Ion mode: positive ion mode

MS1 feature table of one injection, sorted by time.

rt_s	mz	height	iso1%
121	288.214	4.7e1	-
121	116.076	4.1e1	-
121	152.064	1.1e2	-
121	116.066	1.7e1	-
122	133.106	8.4e1	-
122	448.209	1.1e1	-
122	284.109	9.6e1	-
122	398.200	6.1e0	-
124	111.026	1.7e1	-
124	147.084	5.1e0	-
124	143.118	9.1e0	-
124	149.061	5.1e0	-
125	260.199	7.1e0	-
125	102.090	6.1e0	-
125	120.091	4.1e0	-
125	128.952	3.8e1	-
125	147.061	5.1e0	-
126	141.965	4.7e1	-
126	184.064	3.8e1	-
126	114.074	1.4e1	-
127	158.967	6.1e1	-
127	395.226	6.1e0	-
127	111.967	6.7e0	-
128	171.045	1.6e1	-
128	166.093	1.0e1	-
128	129.100	1.0e1	-
129	128.959	3.7e1	-
129	182.973	1.2e1	-
129	100.508	4.1e0	-
130	139.026	1.2e1	-
130	130.974	4.3e1	-
130	132.101	3.4e1	-
132	114.076	1.2e1	-
135	158.968	7.0e1	-
135	275.133	1.6e1	-
135	358.198	1.5e1	-
135	151.098	3.6e1	-
136	335.127	4.5e1	-
136	141.964	4.2e1	-
137	538.129	7.2e1	-
138	120.077	8.1e0	-
138	139.977	6.1e0	-
138	117.959	5.1e0	-
139	141.061	1.2e1	-
139	113.966	4.9e1	-
141	128.956	4.4e1	-
141	154.976	8.4e0	-
143	171.984	5.5e0	-
143	328.111	4.1e0	-
144	162.027	8.1e0	-
144	102.095	4.9e0	-
144	129.058	3.0e0	-
145	158.969	7.5e1	-
145	103.082	8.1e0	-
145	121.089	1.8e1	-
146	171.034	1.4e1	-
146	461.220	8.1e0	-
146	169.049	3.7e1	-
146	186.962	2.4e1	-
146	114.076	1.3e1	-
146	110.022	4.1e0	-
147	151.051	5.1e0	-
147	215.143	2.0e1	-
147	139.029	1.3e1	-
148	130.969	4.2e1	-
148	158.010	1.0e1	-
148	115.964	1.0e1	-
148	112.960	9.4e0	-
148	102.095	8.2e0	-
150	180.095	2.8e1	-
150	145.939	1.5e1	-
150	129.038	9.1e0	-
150	143.953	5.1e0	-
151	185.134	7.1e0	-
151	644.237	3.3e1	-
152	149.061	6.8e1	-
154	100.509	4.1e0	-
154	113.967	5.6e1	-
154	338.105	3.5e1	-
154	201.130	1.6e1	-
154	112.961	6.1e0	-
155	374.204	1.9e1	-
155	114.072	1.1e1	-
155	131.979	3.0e0	-
156	128.953	3.8e1	-
156	448.240	4.1e0	-
157	229.132	8.1e0	-
157	128.957	5.7e1	-
157	619.282	1.3e1	-
158	203.144	8.2e1	-
158	384.124	7.6e1	-
158	169.057	5.8e1	-
158	157.135	2.4e1	-
158	447.235	6.1e0	-
158	113.964	3.8e1	-
158	137.029	2.9e1	-
158	117.110	7.1e0	-
159	111.986	1.1e1	-
159	112.023	7.1e0	-
159	114.079	1.1e1	-
